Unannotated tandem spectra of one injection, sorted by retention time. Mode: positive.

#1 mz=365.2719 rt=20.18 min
> 72.079[467]
> 105.078[94]
> 119.083[400]
> 133.060[423]
> 171.113[480]
> 185.091[125]
> 294.207[629]
> 330.235[1000]

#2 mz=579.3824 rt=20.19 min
> 148.078[48]
> 301.140[407]
> 333.183[214]
> 477.311[341]
> 477.350[768]
> 495.316[435]
> 495.342[1000]
> 495.369[695]
> 507.337[176]
> 525.367[90]
> 543.356[455]
> 561.330[93]
> 561.355[324]
> 561.394[93]

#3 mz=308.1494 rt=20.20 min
> 79.058[234]
> 81.070[237]
> 82.993[34]
> 91.060[36]
> 109.062[39]
> 135.084[44]
> 145.062[45]
> 159.076[95]
> 177.089[1000]

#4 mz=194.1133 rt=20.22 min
> 56.967[130]
> 77.042[357]
> 79.055[66]
> 81.034[67]
> 93.062[71]
> 98.976[74]
> 105.008[51]
> 107.049[816]
> 134.887[57]
> 134.894[186]
> 135.045[1000]
> 194.114[69]

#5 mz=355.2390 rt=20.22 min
> 73.050[349]
> 165.075[429]
> 173.095[146]
> 179.100[149]
> 211.028[162]
> 242.112[231]
> 250.964[911]
> 266.993[1000]
> 267.008[364]
> 301.163[193]
> 319.184[331]
> 319.223[265]
> 337.180[204]
> 337.197[306]

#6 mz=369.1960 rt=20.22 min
> 181.046[51]
> 195.068[61]
> 209.086[65]
> 221.085[104]
> 223.101[80]
> 235.101[58]
> 237.083[114]
> 251.095[62]
> 263.095[127]
> 281.108[286]
> 299.120[76]
> 333.166[153]
> 351.177[171]
> 369.197[1000]

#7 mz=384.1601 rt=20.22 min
> 126.946[112]
> 183.011[112]
> 223.034[90]
> 224.042[132]
> 240.084[358]
> 241.056[333]
> 253.057[236]
> 267.071[279]
> 279.066[411]
> 286.084[168]
> 294.002[76]
> 296.120[76]
> 297.077[1000]
> 315.094[292]

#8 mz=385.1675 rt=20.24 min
> 201.037[172]
> 237.056[212]
> 239.066[318]
> 261.058[154]
> 265.057[181]
> 267.066[911]
> 279.071[493]
> 297.079[979]
> 298.079[310]
> 331.126[250]
> 349.121[177]
> 349.150[993]
> 367.156[627]
> 385.170[1000]

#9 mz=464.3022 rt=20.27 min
> 147.058[152]
> 173.098[319]
> 274.089[134]
> 279.167[270]
> 302.132[281]
> 305.242[141]
> 305.262[423]
> 335.213[148]
> 446.250[512]
> 446.267[682]
> 446.288[529]
> 446.313[171]
> 464.304[1000]

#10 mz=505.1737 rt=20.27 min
> 271.249[189]
> 273.073[142]
> 289.258[146]
> 333.156[105]
> 353.230[215]
> 369.194[165]
> 399.181[229]
> 414.214[58]
> 441.143[361]
> 459.167[1000]
> 469.316[248]
> 505.172[132]

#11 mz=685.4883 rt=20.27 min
> 267.003[266]
> 337.184[295]
> 337.210[394]
> 341.023[233]
> 342.024[361]
> 353.229[833]
> 354.233[1000]
> 355.179[317]
> 355.215[410]
> 355.236[554]
> 356.063[357]
> 430.083[623]
> 449.275[267]
> 613.370[323]

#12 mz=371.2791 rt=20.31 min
> 73.049[328]
> 111.045[58]
> 129.057[65]
> 149.047[60]
> 178.965[62]
> 207.029[74]
> 222.934[100]
> 248.988[131]
> 250.964[510]
> 265.021[193]
> 267.000[1000]
> 268.979[69]
> 281.049[311]
> 355.069[398]

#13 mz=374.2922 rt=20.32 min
> 73.046[228]
> 75.046[82]
> 87.046[142]
> 93.072[110]
> 115.033[367]
> 167.113[49]
> 253.968[576]
> 268.999[499]
> 269.984[219]
> 270.005[1000]
> 284.044[192]
> 358.066[756]

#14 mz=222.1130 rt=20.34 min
> 55.943[45]
> 77.043[52]
> 78.035[158]
> 80.051[53]
> 82.064[108]
> 87.046[1000]
> 130.895[410]
> 134.075[485]

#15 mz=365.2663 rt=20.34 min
> 83.076[68]
> 105.062[38]
> 178.036[50]
> 233.112[86]
> 365.271[1000]

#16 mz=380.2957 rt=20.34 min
> 95.090[17]
> 121.064[58]
> 135.089[21]
> 136.116[62]
> 192.097[147]
> 263.166[115]
> 264.175[29]
> 308.233[93]
> 362.281[522]
> 362.299[135]
> 380.296[1000]

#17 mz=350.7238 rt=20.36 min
> 55.059[128]
> 81.072[120]
> 109.103[131]
> 155.105[178]
> 159.120[113]
> 181.053[248]
> 195.069[179]
> 211.066[663]
> 223.101[173]
> 251.095[467]
> 252.100[165]
> 279.221[125]
> 333.176[1000]
> 334.187[217]

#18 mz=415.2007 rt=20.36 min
> 86.097[26]
> 181.059[73]
> 195.069[93]
> 211.065[176]
> 221.078[34]
> 223.099[119]
> 237.082[36]
> 251.095[264]
> 315.156[72]
> 333.173[434]
> 351.186[108]
> 369.191[1000]
> 379.308[61]
> 397.319[45]

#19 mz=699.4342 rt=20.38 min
> 211.063[54]
> 223.097[26]
> 237.080[12]
> 251.095[93]
> 315.167[12]
> 333.172[177]
> 351.185[68]
> 353.219[10]
> 369.194[1000]
> 387.211[27]
> 699.431[761]

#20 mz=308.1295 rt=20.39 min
> 71.088[111]
> 82.959[80]
> 82.989[120]
> 126.944[49]
> 126.982[148]
> 267.068[179]
> 308.133[1000]

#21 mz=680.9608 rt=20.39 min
> 195.131[102]
> 195.142[85]
> 211.066[71]
> 213.143[178]
> 277.210[61]
> 295.230[157]
> 334.173[67]
> 351.164[137]
> 351.193[91]
> 369.180[221]
> 369.199[1000]
> 370.197[211]
> 387.194[72]
> 581.346[132]

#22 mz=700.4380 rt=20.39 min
> 223.100[32]
> 237.089[20]
> 251.097[71]
> 252.101[64]
> 333.165[59]
> 334.175[119]
> 351.181[20]
> 351.197[16]
> 369.008[17]
> 369.196[564]
> 370.198[528]
> 388.216[19]
> 682.432[19]
> 700.439[1000]

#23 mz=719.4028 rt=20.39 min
> 158.975[30]
> 187.004[162]
> 201.023[101]
> 231.042[72]
> 271.052[78]
> 353.149[123]
> 353.234[89]
> 371.155[298]
> 389.163[1000]
> 389.188[47]
> 473.316[26]
> 719.400[586]

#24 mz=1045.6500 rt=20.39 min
> 267.066[286]
> 349.146[177]
> 350.145[85]
> 367.149[182]
> 385.167[610]
> 597.315[112]
> 697.421[20]
> 714.368[122]
> 714.399[91]
> 715.330[81]
> 715.388[873]
> 715.417[1000]

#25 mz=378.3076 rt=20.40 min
> 79.052[58]
> 91.054[49]
> 94.072[50]
> 129.068[155]
> 141.071[77]
> 155.077[145]
> 159.083[123]
> 175.065[51]
> 184.117[53]
> 246.193[61]
> 272.172[192]
> 343.229[59]
> 343.252[431]
> 360.275[1000]

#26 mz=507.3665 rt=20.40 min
> 67.056[159]
> 131.084[445]
> 195.151[181]
> 290.177[882]
> 319.184[463]
> 321.255[928]
> 341.249[478]
> 373.274[1000]
> 453.342[827]
> 471.338[702]
> 471.359[281]
> 471.385[562]
> 489.213[859]
> 489.354[716]

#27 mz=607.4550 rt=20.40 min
> 195.137[140]
> 265.055[489]
> 277.210[500]
> 277.224[1000]
> 353.228[941]
> 589.285[729]

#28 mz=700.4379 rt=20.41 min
> 211.063[53]
> 223.098[26]
> 251.093[94]
> 252.099[29]
> 333.156[19]
> 333.174[70]
> 334.177[118]
> 351.186[22]
> 352.188[36]
> 369.035[50]
> 369.194[630]
> 370.199[580]
> 698.191[30]
> 700.437[1000]

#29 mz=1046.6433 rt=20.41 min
> 349.135[95]
> 349.153[143]
> 367.136[98]
> 368.154[163]
> 385.173[117]
> 386.151[33]
> 386.177[100]
> 715.393[227]
> 715.411[295]
> 716.415[1000]
> 716.440[68]

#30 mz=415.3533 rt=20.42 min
> 86.099[56]
> 181.052[52]
> 195.070[81]
> 211.065[222]
> 229.072[43]
> 233.081[77]
> 237.080[58]
> 251.095[203]
> 333.174[345]
> 351.179[58]
> 369.195[1000]
> 379.334[93]
> 397.345[184]
> 415.350[374]

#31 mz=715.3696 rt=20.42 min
> 227.036[314]
> 239.068[41]
> 245.050[46]
> 267.066[560]
> 268.075[36]
> 297.076[75]
> 349.140[542]
> 350.138[48]
> 366.150[32]
> 367.157[320]
> 383.939[36]
> 385.167[1000]
> 561.286[33]
> 597.282[36]

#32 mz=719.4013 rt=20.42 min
> 231.042[181]
> 243.079[93]
> 331.102[163]
> 335.225[109]
> 353.227[280]
> 375.206[433]
> 388.163[353]
> 388.189[59]
> 389.114[529]
> 389.168[1000]
> 509.239[135]
> 606.298[220]
> 634.306[75]

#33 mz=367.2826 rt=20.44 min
> 126.980[34]
> 147.955[37]
> 211.065[33]
> 367.279[1000]

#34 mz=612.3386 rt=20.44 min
> 70.070[48]
> 239.133[40]
> 268.992[52]
> 281.046[48]
> 281.056[82]
> 291.171[411]
> 322.167[57]
> 342.195[85]
> 355.078[87]
> 356.071[54]
> 357.072[119]
> 388.224[1000]
> 388.253[112]
> 612.343[64]

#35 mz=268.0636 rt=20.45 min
> 56.945[235]
> 70.970[150]
> 72.939[323]
> 98.964[133]
> 103.056[136]
> 112.967[189]
> 138.984[210]
> 197.027[375]
> 209.024[483]
> 225.011[334]
> 225.028[100]
> 227.020[134]
> 227.041[1000]
> 245.044[279]

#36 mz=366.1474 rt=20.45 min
> 72.944[274]
> 91.052[44]
> 225.016[137]
> 227.036[1000]
> 227.051[138]
> 309.082[322]

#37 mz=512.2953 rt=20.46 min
> 82.065[22]
> 98.060[24]
> 105.067[38]
> 129.063[14]
> 166.121[63]
> 182.152[50]
> 292.274[84]
> 322.272[831]
> 322.288[175]
> 340.265[203]
> 340.285[1000]
> 340.314[45]
> 512.297[235]

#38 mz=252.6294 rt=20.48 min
> 55.021[426]
> 55.938[430]
> 56.967[108]
> 67.053[706]
> 73.033[368]
> 80.970[388]
> 82.980[131]
> 98.980[1000]
> 110.974[302]
> 121.066[316]
> 148.914[526]
> 186.111[196]
> 209.074[415]
> 223.099[214]

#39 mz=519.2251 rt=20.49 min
> 248.977[35]
> 248.995[35]
> 265.014[396]
> 281.052[945]
> 326.940[120]
> 326.960[120]
> 326.975[120]
> 349.133[413]
> 351.152[290]
> 369.174[340]
> 387.166[87]
> 387.193[1000]
> 415.014[270]
> 501.289[396]

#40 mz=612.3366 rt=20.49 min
> 70.067[81]
> 194.115[151]
> 197.126[61]
> 221.081[41]
> 239.137[43]
> 267.999[49]
> 291.172[364]
> 300.070[56]
> 322.170[54]
> 322.184[70]
> 355.075[39]
> 357.057[131]
> 388.221[1000]
> 612.345[131]

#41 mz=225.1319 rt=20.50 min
> 55.056[32]
> 77.039[38]
> 97.939[29]
> 118.999[63]
> 134.920[51]
> 135.013[160]
> 161.114[37]
> 164.969[28]
> 180.961[78]
> 190.983[40]
> 191.995[80]
> 192.997[422]
> 193.020[60]
> 209.029[1000]

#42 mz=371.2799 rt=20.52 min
> 73.048[267]
> 129.055[57]
> 133.010[45]
> 178.966[72]
> 206.999[48]
> 222.934[72]
> 248.993[159]
> 250.967[539]
> 265.020[114]
> 266.999[1000]
> 268.976[74]
> 281.049[235]
> 339.041[49]
> 355.071[329]

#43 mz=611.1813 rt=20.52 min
> 221.088[455]
> 222.093[391]
> 266.987[1000]
> 267.999[179]
> 281.063[696]
> 282.061[550]
> 355.052[165]
> 355.084[412]
> 356.049[371]
> 356.068[495]
> 356.083[371]
> 385.954[258]
> 401.969[175]
> 505.107[295]

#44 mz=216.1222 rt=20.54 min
> 55.935[88]
> 70.068[227]
> 71.049[237]
> 81.034[138]
> 84.084[43]
> 86.096[87]
> 92.901[45]
> 121.064[181]
> 126.091[553]
> 128.059[53]
> 129.057[120]
> 154.084[146]
> 198.113[992]
> 216.118[1000]

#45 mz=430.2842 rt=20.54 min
> 55.935[48]
> 72.080[14]
> 227.029[12]
> 259.113[39]
> 266.047[26]
> 266.063[118]
> 352.202[60]
> 430.281[1000]

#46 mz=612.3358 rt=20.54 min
> 70.066[54]
> 126.057[58]
> 194.121[133]
> 223.077[52]
> 225.122[52]
> 267.006[106]
> 268.995[85]
> 291.168[435]
> 322.172[78]
> 355.071[90]
> 357.068[65]
> 384.952[51]
> 388.224[1000]
> 417.039[71]

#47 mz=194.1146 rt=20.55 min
> 51.026[110]
> 58.070[245]
> 65.041[83]
> 77.042[305]
> 79.052[115]
> 105.066[238]
> 107.050[584]
> 110.982[81]
> 130.899[354]
> 134.889[359]
> 135.045[1000]
> 153.057[239]
> 179.073[138]
> 194.117[108]

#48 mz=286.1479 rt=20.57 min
> 77.040[85]
> 81.077[52]
> 107.048[45]
> 122.101[75]
> 124.075[182]
> 136.075[427]
> 150.092[307]
> 178.126[52]
> 184.067[79]
> 184.082[118]
> 192.137[1000]
> 238.144[112]
> 238.151[209]
> 240.143[768]

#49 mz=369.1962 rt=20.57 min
> 135.009[34]
> 163.042[43]
> 167.033[32]
> 181.054[126]
> 195.070[136]
> 211.066[408]
> 223.092[50]
> 225.083[38]
> 251.097[402]
> 315.161[37]
> 333.165[220]
> 333.180[356]
> 351.188[129]
> 369.191[1000]

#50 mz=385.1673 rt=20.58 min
> 167.013[96]
> 209.024[130]
> 211.035[255]
> 221.024[122]
> 227.036[291]
> 239.065[127]
> 249.059[177]
> 267.068[1000]
> 332.292[143]
> 349.131[188]
> 349.150[284]
> 349.323[140]
> 350.304[161]
> 367.165[193]

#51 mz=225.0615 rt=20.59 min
> 94.064[105]
> 95.072[84]
> 105.034[100]
> 118.921[94]
> 119.023[94]
> 120.990[95]
> 122.052[96]
> 123.065[168]
> 164.965[167]
> 166.982[405]
> 177.968[115]
> 192.994[646]
> 197.136[182]
> 209.026[1000]

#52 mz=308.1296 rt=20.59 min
> 55.938[58]
> 131.082[266]
> 260.126[1000]
> 267.053[253]

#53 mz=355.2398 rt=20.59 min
> 55.059[88]
> 67.058[97]
> 73.049[506]
> 140.070[304]
> 140.144[234]
> 151.862[195]
> 181.062[159]
> 185.095[161]
> 196.136[523]
> 237.121[182]
> 250.960[188]
> 266.996[1000]
> 272.886[196]
> 337.223[217]

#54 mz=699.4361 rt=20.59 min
> 211.065[94]
> 221.078[13]
> 229.072[18]
> 240.070[11]
> 251.094[83]
> 333.178[164]
> 351.173[49]
> 351.184[35]
> 353.228[44]
> 369.191[916]
> 699.429[1000]

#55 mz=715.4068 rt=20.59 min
> 227.034[323]
> 251.088[48]
> 267.069[757]
> 349.143[278]
> 349.157[84]
> 350.132[66]
> 367.157[250]
> 368.179[115]
> 385.117[59]
> 385.167[783]
> 386.190[59]
> 697.373[53]
> 697.413[40]
> 715.405[1000]

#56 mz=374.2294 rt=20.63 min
> 57.077[84]
> 73.049[174]
> 74.052[239]
> 115.042[179]
> 159.044[187]
> 232.179[169]
> 251.980[294]
> 253.961[472]
> 267.998[1000]
> 269.000[243]
> 269.998[912]
> 303.223[193]
> 358.068[350]

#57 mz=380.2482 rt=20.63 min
> 136.078[22]
> 244.087[104]
> 380.252[1000]

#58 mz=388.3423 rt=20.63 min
> 73.048[215]
> 129.058[117]
> 147.070[77]
> 192.977[99]
> 222.932[118]
> 248.995[137]
> 250.965[337]
> 267.000[1000]
> 268.975[78]
> 281.050[192]
> 285.018[80]
> 355.068[652]
> 355.087[140]
> 371.099[99]

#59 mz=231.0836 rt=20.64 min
> 53.044[137]
> 55.941[234]
> 72.935[53]
> 79.060[167]
> 84.961[346]
> 91.052[359]
> 97.029[62]
> 105.070[128]
> 112.899[832]
> 117.931[272]
> 128.065[142]
> 143.955[225]
> 231.082[1000]

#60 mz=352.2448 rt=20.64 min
> 132.077[84]
> 147.099[199]
> 190.116[352]
> 282.158[123]
> 282.172[123]
> 316.218[325]
> 316.231[1000]
> 334.227[133]
> 334.245[667]

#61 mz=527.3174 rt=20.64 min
> 256.165[33]
> 465.309[15]
> 509.280[156]
> 527.310[1000]

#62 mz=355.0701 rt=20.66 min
> 67.055[23]
> 73.045[36]
> 107.087[177]
> 119.085[62]
> 145.105[34]
> 152.067[263]
> 165.071[475]
> 171.107[74]
> 191.147[157]
> 237.040[175]
> 250.961[45]
> 250.976[225]
> 266.997[1000]
> 311.255[50]

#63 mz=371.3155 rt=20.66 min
> 73.049[328]
> 129.056[60]
> 133.013[58]
> 191.001[66]
> 207.031[65]
> 222.938[62]
> 248.988[189]
> 250.969[480]
> 265.023[184]
> 267.000[1000]
> 268.978[55]
> 281.051[245]
> 285.010[46]
> 355.069[354]

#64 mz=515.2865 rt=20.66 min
> 70.067[361]
> 72.079[12]
> 81.073[38]
> 86.094[39]
> 91.060[27]
> 194.105[78]
> 194.115[215]
> 291.170[942]
> 347.170[26]
> 348.279[144]
> 348.292[248]
> 365.322[1000]
> 515.289[254]

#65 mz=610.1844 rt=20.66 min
> 73.047[165]
> 147.062[47]
> 147.070[109]
> 221.086[333]
> 265.014[105]
> 267.001[524]
> 281.050[398]
> 355.045[73]
> 355.071[1000]
> 371.093[99]
> 400.975[334]
> 415.042[249]
> 489.054[85]
> 610.188[729]

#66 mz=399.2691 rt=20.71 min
> 71.089[33]
> 154.061[48]
> 171.089[556]
> 175.013[102]
> 195.081[108]
> 211.100[28]
> 247.205[30]
> 327.201[140]
> 381.179[151]
> 381.244[38]
> 381.295[113]
> 381.310[396]
> 399.267[1000]

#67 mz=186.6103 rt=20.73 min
> 55.936[271]
> 56.948[524]
> 56.966[1000]
> 57.937[138]
> 71.929[461]
> 72.937[232]
> 72.947[155]
> 77.039[265]
> 82.980[303]
> 84.959[446]
> 105.068[248]
> 108.991[95]
> 132.991[209]
> 171.107[158]

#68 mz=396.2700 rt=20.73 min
> 81.068[9]
> 149.022[37]
> 248.958[32]
> 396.270[1000]

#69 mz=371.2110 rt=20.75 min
> 73.049[295]
> 133.014[78]
> 209.087[84]
> 222.938[87]
> 223.095[91]
> 248.992[217]
> 250.967[501]
> 265.021[115]
> 266.997[1000]
> 281.051[191]
> 317.180[78]
> 335.189[432]
> 353.200[151]
> 355.068[327]

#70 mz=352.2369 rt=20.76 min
> 81.070[86]
> 113.095[76]
> 133.100[89]
> 149.131[87]
> 167.081[162]
> 209.081[198]
> 211.067[182]
> 223.095[178]
> 261.219[154]
> 279.238[239]
> 291.168[81]
> 334.174[109]
> 335.187[1000]
> 336.199[109]

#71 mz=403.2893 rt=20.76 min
> 81.074[66]
> 185.078[86]
> 207.099[60]
> 225.104[142]
> 248.084[66]
> 279.233[88]
> 295.099[126]
> 301.194[55]
> 303.189[119]
> 321.203[506]
> 339.209[1000]
> 357.206[99]
> 357.231[129]
> 403.285[137]

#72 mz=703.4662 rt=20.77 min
> 195.067[10]
> 335.187[103]
> 351.163[19]
> 353.191[31]
> 357.231[26]
> 370.018[12]
> 371.208[1000]
> 373.210[42]
> 703.459[732]

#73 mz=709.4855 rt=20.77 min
> 339.211[124]
> 355.232[38]
> 355.252[32]
> 357.209[23]
> 359.221[41]
> 361.172[23]
> 371.184[18]
> 377.181[30]
> 377.225[1000]
> 377.285[30]
> 378.210[18]
> 689.461[77]
> 689.479[32]
> 689.505[16]

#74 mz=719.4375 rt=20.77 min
> 253.058[33]
> 333.138[63]
> 349.137[31]
> 351.159[242]
> 355.253[48]
> 368.153[30]
> 369.175[62]
> 385.186[35]
> 385.947[45]
> 386.176[56]
> 387.182[1000]
> 388.177[99]
> 389.189[56]
> 719.445[289]

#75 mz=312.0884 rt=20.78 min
> 67.061[260]
> 69.077[44]
> 93.077[102]
> 95.088[207]
> 114.948[227]
> 121.025[175]
> 180.106[213]
> 210.118[307]
> 211.040[1000]

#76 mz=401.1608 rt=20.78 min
> 69.047[57]
> 72.084[275]
> 83.086[124]
> 98.058[67]
> 133.096[157]
> 257.046[273]
> 365.313[488]
> 366.295[717]
> 383.329[1000]
> 384.296[267]

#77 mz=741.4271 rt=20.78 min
> 277.054[617]
> 281.047[415]
> 341.011[457]
> 355.244[350]
> 356.253[350]
> 409.163[1000]
> 695.138[163]

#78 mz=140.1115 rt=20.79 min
> 53.943[1000]
> 54.949[775]
> 54.985[485]
> 56.963[255]
> 57.936[55]
> 57.942[166]
> 63.947[511]
> 67.039[59]
> 68.047[300]
> 70.941[61]
> 80.945[470]
> 98.977[784]

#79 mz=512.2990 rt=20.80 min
> 57.077[12]
> 122.095[18]
> 149.023[100]
> 198.147[143]
> 253.054[52]
> 304.267[132]
> 322.259[117]
> 322.276[317]
> 340.282[1000]
> 399.190[98]
> 512.305[482]

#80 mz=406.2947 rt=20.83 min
> 110.062[215]
> 171.110[21]
> 365.167[121]
> 388.212[93]
> 388.253[31]
> 406.294[1000]

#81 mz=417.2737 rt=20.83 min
> 69.037[119]
> 84.079[99]
> 91.058[137]
> 105.073[276]
> 119.086[117]
> 176.068[95]
> 183.118[194]
> 201.094[153]
> 223.099[161]
> 371.190[207]
> 371.206[1000]
> 381.323[140]
> 399.316[143]
> 417.270[659]

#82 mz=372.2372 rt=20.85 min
> 73.047[233]
> 74.048[112]
> 133.014[98]
> 148.066[87]
> 248.985[170]
> 249.985[170]
> 250.967[277]
> 251.966[567]
> 266.013[132]
> 266.999[425]
> 267.994[1000]
> 282.053[249]
> 356.053[178]
> 356.072[304]

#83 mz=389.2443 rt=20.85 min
> 73.047[393]
> 159.082[179]
> 207.033[332]
> 233.134[406]
> 251.967[676]
> 267.006[406]
> 268.000[840]
> 282.048[179]
> 355.069[334]
> 356.051[402]
> 356.069[1000]
> 356.084[469]
> 372.094[205]
> 389.241[350]

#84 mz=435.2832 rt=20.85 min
> 128.056[850]
> 399.236[1000]

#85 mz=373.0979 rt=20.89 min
> 73.048[385]
> 74.050[106]
> 75.047[120]
> 209.039[155]
> 224.927[230]
> 250.960[292]
> 250.984[363]
> 252.963[705]
> 267.001[526]
> 268.976[239]
> 268.997[1000]
> 283.041[155]
> 283.055[219]
> 357.070[420]

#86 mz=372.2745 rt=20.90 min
> 73.049[266]
> 74.049[114]
> 222.937[113]
> 223.936[233]
> 249.990[120]
> 250.969[141]
> 251.965[583]
> 266.997[525]
> 268.001[1000]
> 268.982[186]
> 282.050[372]
> 336.190[130]
> 355.110[125]
> 356.072[560]

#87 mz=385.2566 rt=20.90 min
> 69.073[142]
> 72.083[289]
> 79.056[130]
> 81.072[263]
> 95.080[142]
> 169.123[127]
> 279.018[163]
> 332.305[355]
> 349.289[455]
> 349.325[542]
> 350.312[684]
> 367.169[280]
> 367.333[1000]
> 368.316[140]

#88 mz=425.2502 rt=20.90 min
> 335.219[1000]
> 365.154[50]
> 365.260[50]
> 369.163[50]
> 369.178[150]
> 389.187[205]

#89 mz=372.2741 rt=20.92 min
> 73.049[333]
> 74.049[118]
> 133.012[100]
> 179.961[107]
> 223.941[119]
> 249.985[160]
> 250.975[120]
> 251.965[399]
> 266.017[177]
> 267.000[382]
> 267.998[1000]
> 336.186[126]
> 336.202[186]
> 356.065[441]

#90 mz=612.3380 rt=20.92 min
> 70.065[217]
> 120.080[180]
> 160.137[155]
> 217.135[188]
> 221.080[98]
> 245.132[251]
> 257.187[948]
> 283.043[95]
> 355.066[178]
> 357.071[259]
> 402.981[114]
> 404.253[1000]
> 425.215[136]
> 453.221[121]

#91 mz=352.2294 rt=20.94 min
> 56.970[66]
> 67.057[77]
> 167.032[83]
> 167.042[151]
> 181.050[189]
> 209.086[328]
> 237.083[180]
> 279.226[205]
> 281.224[78]
> 282.167[137]
> 297.243[101]
> 317.187[219]
> 333.173[85]
> 335.188[1000]

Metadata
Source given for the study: vinegar
Acquired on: Agilent 5977B,  TripleTOF5600
Sample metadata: material: commercial vinegar
Title: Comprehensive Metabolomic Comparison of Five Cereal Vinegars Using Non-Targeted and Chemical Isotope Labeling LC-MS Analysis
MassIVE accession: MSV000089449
